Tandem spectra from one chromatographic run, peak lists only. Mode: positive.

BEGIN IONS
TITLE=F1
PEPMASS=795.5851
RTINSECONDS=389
184.0725 2
575.5021 3
579.5338 100
778.5575 14
784.5832 10
795.5810 10
END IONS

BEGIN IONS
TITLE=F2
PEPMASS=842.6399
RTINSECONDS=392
184.0728 12
746.5677 4
784.5840 100
842.6351 19
END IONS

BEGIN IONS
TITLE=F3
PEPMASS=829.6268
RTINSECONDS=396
184.0724 3
219.1729 2
601.5161 46
646.5502 11
647.4982 3
742.5361 26
770.4818 1
770.5433 18
771.4876 3
784.5737 1
808.5828 1
812.5565 3
829.6151 100
END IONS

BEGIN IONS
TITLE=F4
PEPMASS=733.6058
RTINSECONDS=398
184.0724 66
185.0750 10
186.0756 3
713.5949 2
731.6016 76
733.6082 100
END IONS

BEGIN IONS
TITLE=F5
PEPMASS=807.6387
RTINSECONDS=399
184.0728 28
623.4995 1
624.5012 3
734.5660 3
747.4893 1
748.4940 4
784.5817 1
789.6291 1
792.5862 12
807.6295 100
END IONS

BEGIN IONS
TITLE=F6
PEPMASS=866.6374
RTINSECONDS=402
184.0731 36
808.5828 100
810.5973 81
866.6375 19
END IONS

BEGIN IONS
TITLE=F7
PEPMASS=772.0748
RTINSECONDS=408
184.0728 100
185.0750 2
504.3442 3
577.5167 3
599.4971 6
600.5031 5
723.4904 9
724.4940 7
744.5889 100
760.5823 59
761.5864 48
762.5852 3
END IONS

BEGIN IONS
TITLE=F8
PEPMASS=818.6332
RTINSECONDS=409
184.0730 16
760.5837 100
798.5965 15
818.6256 27
END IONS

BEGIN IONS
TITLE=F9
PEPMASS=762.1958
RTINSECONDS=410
124.9994 3
184.0734 100
185.0761 22
186.0773 5
760.1466 2
END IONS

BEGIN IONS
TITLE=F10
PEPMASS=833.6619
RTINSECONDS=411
146.9815 2
184.0727 95
628.5334 3
629.5386 2
649.5139 5
650.5192 27
760.5818 5
761.5876 4
762.5869 2
770.5995 100
773.5129 4
774.5098 37
782.5642 3
808.5812 2
810.6024 5
815.6426 2
END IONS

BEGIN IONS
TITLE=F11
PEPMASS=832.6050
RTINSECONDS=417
146.9809 4
184.0731 22
627.5326 8
649.5141 94
773.5065 100
810.5972 28
829.9128 4
END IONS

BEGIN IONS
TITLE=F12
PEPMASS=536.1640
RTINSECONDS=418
147.0644 2
149.0440 7
167.0546 8
223.0619 3
225.0420 3
239.0943 5
281.0506 13
283.0303 3
299.0618 88
326.9643 2
344.9764 14
359.0282 11
415.0367 23
503.1068 31
519.1379 27
536.1647 100
END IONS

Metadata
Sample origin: Mus musculus
Study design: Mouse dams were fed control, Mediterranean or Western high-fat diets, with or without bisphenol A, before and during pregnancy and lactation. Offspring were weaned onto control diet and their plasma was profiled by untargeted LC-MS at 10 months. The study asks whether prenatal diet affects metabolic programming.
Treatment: maternal control diet, no BPA
Material: plasma
Time: 10 months
Dataset: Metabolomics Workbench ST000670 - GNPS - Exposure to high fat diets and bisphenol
